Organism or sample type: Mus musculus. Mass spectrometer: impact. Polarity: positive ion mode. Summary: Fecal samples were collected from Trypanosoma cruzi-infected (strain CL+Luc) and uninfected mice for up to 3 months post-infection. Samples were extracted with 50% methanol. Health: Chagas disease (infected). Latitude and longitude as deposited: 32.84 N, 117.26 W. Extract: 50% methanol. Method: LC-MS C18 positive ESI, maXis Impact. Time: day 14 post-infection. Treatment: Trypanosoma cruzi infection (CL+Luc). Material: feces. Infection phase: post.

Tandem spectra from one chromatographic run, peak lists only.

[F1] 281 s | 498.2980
main peaks [>25%]: 98.1021 / 126.0267 / 159.1217 / 161.1371 / 185.1371 / 199.1520 / 201.1683 / 208.0671 / 209.1361 / 213.1671 / 217.1724 / 227.1465 / 229.1587 / 245.1684 / 273.1647 / 319.2453 / 337.2550 / 338.2585 / 339.2701 / 462.2706 / 464.2835
other peaks [<25%]: 147.1209

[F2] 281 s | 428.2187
main peaks [>25%]: 123.0598 / 165.0953 / 255.1021
other peaks [<25%]: 105.0766 / 109.1059 / 126.0295 / 137.1006 / 145.1057 / 147.0499 / 159.1221 / 161.1372 / 166.0984 / 205.0650 / 253.0861 / 253.1958 / 256.0868 / 276.1311 / 291.2027 / 371.2622 / 412.2141 / 413.3087 / 425.2568

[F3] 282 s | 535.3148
main peaks [>25%]: 126.0268 / 249.1884 / 410.2930 / 411.2963
other peaks [<25%]: 85.0340 / 121.1062 / 133.1060 / 137.1005 / 144.1068 / 147.1212 / 148.0088 / 162.1169 / 213.1677 / 231.1786 / 250.1910 / 337.2565 / 351.2191 / 374.2012 / 409.3091 / 462.2693 / 463.2733 / 484.2507

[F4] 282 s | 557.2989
main peaks [>25%]: 148.0084 / 432.2771 / 498.2156 / 554.2482 / 555.2497
other peaks [<25%]: 85.0338 / 126.0271 / 144.1062 / 145.1061 / 192.1066 / 271.1729 / 288.1963 / 372.2173 / 373.2029 / 374.2035 / 396.1844 / 428.2084 / 431.2913 / 433.2791 / 499.2178 / 536.2361 / 537.2394

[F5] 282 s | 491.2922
main peaks [>25%]: 367.1323 / 419.2648 / 420.2686
other peaks [<25%]: 109.1074 / 120.0868 / 157.1054 / 180.1049 / 204.0712 / 258.1866 / 349.1707 / 351.1887 / 367.1797 / 368.1379 / 369.1462 / 369.1975 / 377.2855 / 405.2004 / 421.2652 / 423.2085 / 433.2795 / 487.2231 / 489.3167

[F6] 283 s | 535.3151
main peaks [>25%]: 126.0268 / 249.1886 / 410.2929 / 411.2959
other peaks [<25%]: 85.0338 / 121.1055 / 133.1064 / 135.1208 / 137.1010 / 144.1056 / 147.1213 / 148.0089 / 162.1173 / 213.1677 / 231.1782 / 250.1913 / 337.2550 / 351.2200 / 374.2019 / 409.3094 / 462.2688 / 463.2883

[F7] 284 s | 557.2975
main peaks [>25%]: 148.0079 / 192.1056 / 305.1889 / 373.2009 / 432.2755 / 498.2137 / 554.2457 / 555.2488
other peaks [<25%]: 126.0263 / 137.0654 / 144.1063 / 177.0601 / 288.1955 / 333.1869 / 372.2209 / 374.2065 / 396.1833 / 428.2102 / 431.2944 / 433.2773 / 499.2158 / 536.2330

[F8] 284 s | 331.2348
main peaks [>25%]: 133.1064 / 147.1213 / 151.0804 / 161.1350 / 228.0504
other peaks [<25%]: 81.0759 / 95.0915 / 105.0746 / 107.0903 / 119.0901 / 121.1045 / 145.1051 / 149.1376 / 159.1195 / 171.1200 / 173.1374 / 185.1358 / 229.0555 / 253.1992 / 267.2129 / 313.2180 / 329.0614

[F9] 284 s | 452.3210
main peaks [>25%]: 107.0902 / 110.0761 / 119.0902 / 147.1206 / 156.0813 / 271.2082 / 349.1725 / 369.1980 / 397.3143 / 406.3104
other peaks [<25%]: 121.1063 / 133.1050 / 145.1057 / 157.1049 / 159.1194 / 161.1364 / 171.1189 / 253.1968 / 255.2101 / 351.1931 / 395.2997 / 450.2903

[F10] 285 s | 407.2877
main peaks [>25%]: 145.1057 / 157.1054 / 185.1375 / 199.1525 / 213.1673 / 227.1469 / 231.1776 / 243.1402 / 245.1562 / 325.2552 / 353.2490 / 369.2414 / 371.2615
other peaks [<25%]: 107.0906 / 119.0893 / 133.1052 / 147.1219 / 161.1343 / 209.1362 / 259.1736 / 307.2473 / 354.2545

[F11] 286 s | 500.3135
main peaks [>25%]: 126.0265 / 159.1199 / 161.1360 / 192.1054 / 199.1529 / 208.0675 / 229.1629 / 305.1876 / 337.2545 / 345.1440 / 353.2496 / 371.2601 / 462.2697 / 464.2866 / 498.3197
other peaks [<25%]: 147.1205 / 227.1450 / 227.1818 / 245.1677 / 339.2719 / 363.1586 / 465.2882

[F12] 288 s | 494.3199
main peaks [>25%]: 245.1576 / 258.1882 / 287.1681 / 312.1981 / 313.1890 / 330.2092
other peaks [<25%]: 109.1056 / 134.0652 / 136.0810 / 165.0591 / 174.0961 / 182.0857 / 277.2188 / 288.1688 / 304.1933 / 331.2117 / 376.2150 / 377.2190 / 395.2644 / 412.2903 / 419.2646 / 491.2811

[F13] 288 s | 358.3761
main peaks [>25%]: 358.3707
other peaks [<25%]: 83.0918 / 93.0745 / 97.1065 / 107.0914 / 121.1069 / 133.1067 / 145.1076 / 159.1193 / 184.2099 / 200.2053 / 202.2203 / 203.2231

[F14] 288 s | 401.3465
main peaks [>25%]: 72.0882 / 348.2922 / 365.3180 / 366.3022 / 367.3062 / 383.3297 / 384.3187
other peaks [<25%]: 95.0911 / 107.0908 / 109.1061 / 119.0907 / 121.1048 / 133.1065 / 147.1216 / 226.1850 / 242.1805 / 259.2044 / 267.2352 / 331.2082 / 349.2936 / 385.3183 / 399.3218

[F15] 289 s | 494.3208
main peaks [>25%]: 245.1571 / 287.1667 / 312.1982 / 313.1872 / 330.2097 / 331.0844 / 376.2143 / 397.2743
other peaks [<25%]: 121.1055 / 134.0640 / 151.1162 / 161.0651 / 165.0594 / 204.0706 / 258.1900 / 304.1935 / 314.1859 / 331.2107 / 367.1320 / 368.1375 / 419.2624 / 491.2854

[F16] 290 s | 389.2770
main peaks [>25%]: 95.0902 / 119.0902 / 121.1053 / 133.1058 / 145.1057 / 147.1197 / 159.1205 / 161.1383 / 185.1367 / 199.1508 / 211.1511 / 213.1678 / 337.2555 / 353.2496 / 355.2643 / 371.2630
other peaks [<25%]: 107.0911 / 131.0905 / 135.1206 / 157.1059 / 215.1833 / 356.2697

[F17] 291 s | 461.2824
main peaks [>25%]: 389.2531
other peaks [<25%]: 331.2115 / 390.2561 / 391.2578

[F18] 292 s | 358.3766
main peaks [>25%]: 356.3551
other peaks [<25%]: 184.2102 / 200.2044 / 202.2207

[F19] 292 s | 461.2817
main peaks [>25%]: 389.2534
other peaks [<25%]: 390.2570 / 391.2584

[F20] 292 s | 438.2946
main peaks [>25%]: 85.0335 / 123.0486 / 131.0748 / 277.1826
other peaks [<25%]: 124.0523 / 144.1066 / 145.1048 / 149.0644 / 159.1209 / 163.0796 / 213.1684 / 249.1877 / 253.1973 / 255.2127 / 278.1873 / 281.2299 / 295.1942 / 379.2137 / 380.2187 / 381.3182 / 382.3203 / 399.3289

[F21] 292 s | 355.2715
main peaks [>25%]: 184.2107 / 200.2050 / 202.2207
other peaks [<25%]: 83.0906 / 93.0742 / 95.0914 / 105.0751 / 107.0910 / 119.0910 / 121.1054 / 131.0899 / 133.1052 / 145.1068 / 147.1219 / 157.1056 / 159.1198 / 185.1375 / 198.1914 / 199.1514 / 201.2101 / 203.2229 / 213.1679

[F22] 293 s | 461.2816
main peaks [>25%]: 389.2531
other peaks [<25%]: 390.2566 / 391.2598

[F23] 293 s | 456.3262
main peaks [>25%]: 131.0750 / 389.2539
other peaks [<25%]: 103.0804 / 110.0761 / 117.0952 / 132.0781 / 175.1364 / 189.1155 / 331.2113 / 351.1871 / 454.3299

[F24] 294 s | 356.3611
main peaks [>25%]: 184.2100 / 200.2041 / 202.2198
other peaks [<25%]: 83.0909 / 95.0898 / 97.1074 / 107.0899 / 133.1061 / 145.1050 / 159.1203 / 198.1880 / 201.2090 / 203.2231 / 213.1696

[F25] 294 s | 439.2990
main peaks [>25%]: 85.0338 / 103.0802 / 123.0486 / 131.0742 / 137.0633 / 277.1827 / 308.0697
other peaks [<25%]: 109.1076 / 138.0665 / 144.0491 / 144.1046 / 151.0797 / 159.1215 / 163.0800 / 177.0590 / 249.1868 / 250.1481 / 278.1864 / 351.0885 / 379.2132 / 382.3197 / 400.3345

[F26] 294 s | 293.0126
main peaks [>25%]: 181.9768 / 189.0158 / 232.9870 / 278.9920
other peaks [<25%]: 176.0074 / 182.9788 / 190.0164 / 191.0131 / 193.9770 / 233.9886 / 234.9838 / 249.0181 / 260.9827 / 279.9950 / 280.9903

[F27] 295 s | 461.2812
main peaks [>25%]: 389.2536
other peaks [<25%]: 390.2568 / 391.2594

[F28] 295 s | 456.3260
main peaks [>25%]: 131.0748 / 389.2535
other peaks [<25%]: 103.0807 / 132.0785 / 189.1180 / 331.2072 / 351.1885 / 454.3294

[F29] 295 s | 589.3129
main peaks [>25%]: 464.2202 / 465.2263 / 466.2341
other peaks [<25%]: 299.1425 / 300.1469 / 301.1576 / 333.1858 / 343.1674 / 346.1944 / 348.2095 / 349.2122 / 392.1989 / 393.2030 / 405.2079 / 406.2146 / 407.2178 / 421.2386 / 422.2413 / 447.2181 / 448.2206 / 462.2044 / 467.2373

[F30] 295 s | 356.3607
main peaks [>25%]: 356.3554
other peaks [<25%]: 83.0908 / 95.0919 / 105.0754 / 107.0895 / 109.1065 / 119.0913 / 121.1056 / 135.1218 / 145.1054 / 147.1226 / 157.1044 / 159.1222 / 184.2104 / 185.1371 / 187.1529 / 198.1876 / 200.2048 / 201.2090 / 202.2204 / 213.1672 / 354.3393

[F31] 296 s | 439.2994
main peaks [>25%]: 131.0750 / 137.0644 / 277.1829 / 308.0729 / 351.0864
other peaks [<25%]: 85.0352 / 103.0798 / 123.0480 / 132.0795 / 138.0678 / 147.1205 / 151.0804 / 177.0590 / 249.1879 / 250.1478 / 267.1750 / 309.0778 / 325.1084 / 382.3218 / 422.1595 / 437.2228 / 439.2955

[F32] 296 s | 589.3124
main peaks [>25%]: 464.2203 / 465.2268 / 466.2345 / 589.3041
other peaks [<25%]: 299.1421 / 300.1460 / 301.1571 / 333.1864 / 343.1674 / 346.1942 / 348.2100 / 349.2135 / 392.1989 / 393.2037 / 405.2070 / 406.2145 / 407.2173 / 421.2386 / 422.2419 / 447.2177 / 467.2388 / 468.2417

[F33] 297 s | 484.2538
main peaks [>25%]: 359.1630 / 360.1672
other peaks [<25%]: 285.1243 / 345.1473 / 346.1491 / 361.1695 / 484.2506

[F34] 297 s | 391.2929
main peaks [>25%]: 107.0909 / 119.0906 / 133.1058 / 145.1062 / 147.1215 / 159.1220 / 161.1366 / 207.1422 / 213.1673 / 247.1722 / 261.1886 / 355.2660 / 356.2693 / 373.2781
other peaks [<25%]: 105.0754 / 121.1054 / 135.1207 / 175.1525 / 185.1359 / 199.1516 / 211.1526 / 259.1721

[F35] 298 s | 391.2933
main peaks [>25%]: 105.0750 / 107.0905 / 119.0896 / 121.1063 / 133.1057 / 145.1051 / 147.1211 / 159.1220 / 161.1378 / 175.1511 / 207.1429 / 211.1524 / 213.1669 / 225.1679 / 247.1713 / 261.1883 / 353.2516 / 355.2666 / 373.2767
other peaks [<25%]: 157.1059 / 185.1375 / 356.2688

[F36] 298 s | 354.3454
main peaks [>25%]: 200.2050
other peaks [<25%]: 81.0752 / 95.0903 / 105.0733 / 107.0912 / 119.0909 / 131.0914 / 133.1063 / 145.1064 / 147.1227 / 157.1067 / 159.1212 / 171.1221 / 173.1370 / 184.2109 / 197.1339 / 198.1881 / 201.2070 / 202.2205 / 209.1370 / 213.1687 / 337.2504

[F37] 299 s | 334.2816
main peaks [>25%]: 91.0592 / 242.2155 / 334.2770
other peaks [<25%]: 81.0752 / 92.0652 / 95.0917 / 107.0914 / 109.1095 / 110.0765 / 121.1048 / 124.0828 / 133.1067 / 144.0814 / 145.0354 / 145.1040 / 147.1231 / 150.1020 / 159.1214 / 175.1480 / 177.0583 / 243.2187 / 279.2356

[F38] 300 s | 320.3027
main peaks [>25%]: 91.0595 / 228.2360 / 320.2979
other peaks [<25%]: 92.0634 / 135.1205 / 210.2254 / 212.2432 / 228.2032 / 229.2392

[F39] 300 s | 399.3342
main peaks [>25%]: 109.1069 / 145.1054 / 159.1212 / 213.1678 / 381.3181 / 382.3209
other peaks [<25%]: 105.0733 / 107.0900 / 119.0910 / 121.1067 / 133.1051 / 147.1215 / 157.1074 / 161.1375 / 171.1208 / 173.1376 / 185.1369 / 199.1522 / 201.1660 / 227.1819 / 255.2128 / 273.2217

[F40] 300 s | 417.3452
main peaks [>25%]: 109.1071 / 119.0896 / 133.1052 / 145.1062 / 147.1214 / 159.1203 / 173.1378 / 199.1523 / 213.1690 / 227.1843 / 253.2022 / 255.2136 / 302.1452 / 381.3191 / 382.3229 / 399.3296
other peaks [<25%]: 107.0919 / 121.1066 / 149.1366 / 157.1074 / 161.1382 / 185.1379

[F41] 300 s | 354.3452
main peaks [>25%]: 200.2046
other peaks [<25%]: 81.0757 / 83.0921 / 95.0897 / 105.0745 / 119.0920 / 131.0895 / 133.1069 / 135.1208 / 145.1061 / 147.1198 / 159.1238 / 161.1370 / 171.1225 / 184.2119 / 197.0490 / 198.1889 / 199.1547 / 201.2047 / 202.2231 / 213.1656 / 352.2331

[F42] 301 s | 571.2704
main peaks [>25%]: 553.2528 / 569.2484 / 571.2635
other peaks [<25%]: 166.0914 / 182.0853 / 243.1502 / 411.2228 / 447.2451 / 455.2892 / 457.3311 / 470.2950 / 471.3082 / 472.3133 / 473.2969 / 511.2025 / 517.2301 / 527.1978 / 535.2440 / 536.2469 / 551.2347 / 554.2583 / 555.2534

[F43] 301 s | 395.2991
main peaks [>25%]: 147.0851 / 151.0798 / 161.1010 / 163.0796 / 175.0800 / 175.1159 / 203.1101 / 227.1830 / 245.1937 / 255.1780 / 273.1884 / 330.2455 / 359.2723 / 360.2598 / 377.2834
other peaks [<25%]: 70.0717 / 129.0739 / 135.0853 / 157.1050 / 185.0999 / 189.0954 / 331.2488

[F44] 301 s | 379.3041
main peaks [>25%]: 344.2612 / 362.2740 / 379.2985
other peaks [<25%]: 72.0871 / 81.0759 / 95.0909 / 105.0761 / 109.1052 / 113.0648 / 119.0918 / 121.1049 / 133.1059 / 147.0843 / 154.0905 / 161.1369 / 163.0799 / 168.1071 / 245.1940 / 255.1773 / 263.2045 / 345.2660 / 361.2881

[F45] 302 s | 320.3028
main peaks [>25%]: 91.0597 / 228.2356
other peaks [<25%]: 84.0859 / 92.0626 / 95.0901 / 105.0746 / 107.0898 / 131.0900 / 133.1058 / 135.1208 / 145.1065 / 147.1244 / 148.0798 / 159.1201 / 161.1345 / 210.2265 / 212.2422 / 228.2018 / 229.2056 / 229.2380 / 302.2847 / 304.2312

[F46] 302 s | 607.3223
main peaks [>25%]: 148.0801 / 166.0905 / 291.1735
other peaks [<25%]: 148.0084 / 149.0847 / 150.0956 / 167.0943 / 168.1058 / 180.1060 / 273.1633 / 274.1652 / 275.1777 / 292.1774 / 293.1890 / 299.1426 / 357.1484 / 359.1613 / 452.2186 / 480.2157 / 482.2296 / 483.2330 / 587.2911

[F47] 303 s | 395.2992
main peaks [>25%]: 81.0755 / 133.1051 / 147.0839 / 147.1204 / 151.0798 / 159.1203 / 160.1261 / 161.1003 / 161.1362 / 163.0800 / 175.0797 / 175.1147 / 203.1109 / 227.1832 / 235.0022 / 245.1938 / 273.1881 / 330.2456 / 356.2679 / 359.2719 / 360.2585 / 377.2826

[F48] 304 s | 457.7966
main peaks [>25%]: 389.2524
other peaks [<25%]: 107.0893 / 109.1049 / 131.0735 / 145.1058 / 147.1208 / 159.1189 / 161.1351 / 165.0943 / 180.1063 / 199.1541 / 337.1208 / 339.1396 / 355.2654 / 387.2415 / 390.2564 / 409.1836 / 427.1913 / 429.2314 / 431.2678 / 447.2425 / 455.2442

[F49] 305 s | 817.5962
main peaks [>25%]: 355.2658 / 356.2691 / 373.2763
other peaks [<25%]: 159.1214 / 161.1370 / 313.2192 / 319.2454 / 337.2553 / 338.2588 / 343.2657 / 357.2722 / 374.2795 / 375.2819 / 391.2869

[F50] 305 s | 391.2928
main peaks [>25%]: 147.1208 / 159.1213 / 161.1371 / 337.2549 / 355.2660 / 356.2694
other peaks [<25%]: 105.0745 / 107.0904 / 109.1058 / 119.0902 / 121.1061 / 133.1054 / 135.1214 / 145.1055 / 149.1368 / 173.1369 / 175.1525 / 177.1315 / 185.1359 / 195.1422 / 199.1522 / 213.1673

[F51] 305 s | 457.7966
main peaks [>25%]: 355.2675 / 389.2536 / 447.2430
other peaks [<25%]: 95.0911 / 105.0763 / 107.0906 / 111.0600 / 121.1048 / 133.1050 / 135.1214 / 145.1038 / 159.1208 / 171.1205 / 199.1503 / 337.2561 / 387.2380 / 429.2321 / 431.2673 / 437.2975 / 445.2062 / 455.2338 / 455.3221

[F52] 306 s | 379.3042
main peaks [>25%]: 147.0849 / 151.0797 / 163.0798 / 175.0796 / 175.1158 / 245.1936 / 273.1883 / 344.2614 / 361.2876
other peaks [<25%]: 81.0756 / 129.0742 / 135.0850 / 157.1052 / 161.1003 / 185.1002 / 189.0951 / 203.1103 / 227.1826 / 255.1780 / 290.2149 / 345.2642 / 362.2905

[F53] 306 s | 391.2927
main peaks [>25%]: 147.1210 / 159.1214 / 161.1368 / 337.2556 / 355.2657 / 356.2688
other peaks [<25%]: 105.0749 / 119.0906 / 121.1058 / 131.0894 / 133.1060 / 135.1215 / 145.1053 / 149.1368 / 157.1049 / 173.1365 / 175.1527 / 177.1313 / 185.1362 / 195.1415 / 199.1520 / 213.1674

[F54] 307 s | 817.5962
main peaks [>25%]: 355.2657 / 356.2688 / 373.2760
other peaks [<25%]: 159.1214 / 161.1370 / 313.2190 / 319.2450 / 337.2552 / 338.2585 / 343.2660 / 353.2494 / 357.2724 / 371.2605 / 374.2796 / 375.2828 / 391.2868

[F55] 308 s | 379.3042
main peaks [>25%]: 147.0848 / 151.0800 / 161.1005 / 163.0797 / 175.0794 / 175.1160 / 245.1938 / 273.1885 / 344.2610 / 361.2875
other peaks [<25%]: 81.0756 / 135.0849 / 157.1059 / 171.1206 / 185.1001 / 189.0948 / 203.1108 / 227.1831 / 255.1773 / 290.2145 / 345.2645 / 362.2886

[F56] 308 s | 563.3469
main peaks [>25%]: 126.0265 / 277.2190 / 438.3237 / 439.3269
other peaks [<25%]: 85.0341 / 121.1056 / 135.1214 / 144.1064 / 149.1366 / 161.1364 / 162.1165 / 241.1980 / 259.2090 / 278.2229 / 361.2402 / 379.2495 / 380.2536 / 384.2226 / 402.2353 / 437.3389 / 440.3313 / 561.3344

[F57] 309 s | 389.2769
main peaks [>25%]: 119.0906 / 133.1055 / 135.1213 / 145.1058 / 147.1213 / 157.1049 / 159.1210 / 161.1375 / 173.1366 / 185.1365 / 199.1527 / 335.2400 / 337.2562 / 353.2500 / 355.2655 / 371.2606
other peaks [<25%]: 95.0908 / 121.1058 / 177.1313 / 197.1355 / 213.1672 / 227.1460

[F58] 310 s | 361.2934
main peaks [>25%]: 324.2937 / 341.3198 / 344.2603
other peaks [<25%]: 72.0877 / 81.0752 / 105.0757 / 109.1064 / 129.0742 / 131.0888 / 147.0848 / 151.0802 / 157.1061 / 161.0981 / 163.0794 / 175.0782 / 175.1153 / 189.0967 / 203.1092 / 245.1908 / 273.1897 / 325.2996 / 342.3170

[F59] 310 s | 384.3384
main peaks [>25%]: 348.2924 / 349.2958 / 365.3191
other peaks [<25%]: 72.0872 / 79.0602 / 81.0745 / 91.0601 / 93.0755 / 95.0907 / 105.0748 / 107.0905 / 109.1047 / 119.0901 / 121.1052 / 133.1056 / 135.1217 / 147.1210 / 161.1363 / 231.2131 / 330.2816 / 350.2994 / 366.3224

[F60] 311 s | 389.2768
main peaks [>25%]: 105.0744 / 107.0906 / 119.0900 / 121.1060 / 133.1058 / 135.1208 / 145.1060 / 147.1210 / 157.1056 / 159.1210 / 161.1375 / 173.1357 / 197.1354 / 199.1518 / 213.1669 / 227.1477 / 229.1629 / 335.2406 / 337.2536 / 353.2506 / 355.2659 / 371.2607

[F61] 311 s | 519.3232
main peaks [>25%]: 447.2943 / 519.3155
other peaks [<25%]: 148.0078 / 188.0733 / 215.1217 / 227.1600 / 310.1819 / 328.2047 / 397.2744 / 448.2984 / 449.2982 / 464.2851 / 465.2868 / 486.2668 / 504.2786

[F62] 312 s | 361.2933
main peaks [>25%]: 324.2934 / 341.3204
other peaks [<25%]: 72.0863 / 81.0753 / 93.0761 / 95.0911 / 109.1063 / 123.1231 / 147.0847 / 147.1213 / 151.0801 / 161.1006 / 163.0803 / 175.0783 / 185.0986 / 273.1891 / 306.2812 / 325.2953 / 326.3000 / 342.3197 / 344.2644 / 359.3289

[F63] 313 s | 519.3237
main peaks [>25%]: 447.2952 / 448.2990
other peaks [<25%]: 449.3010
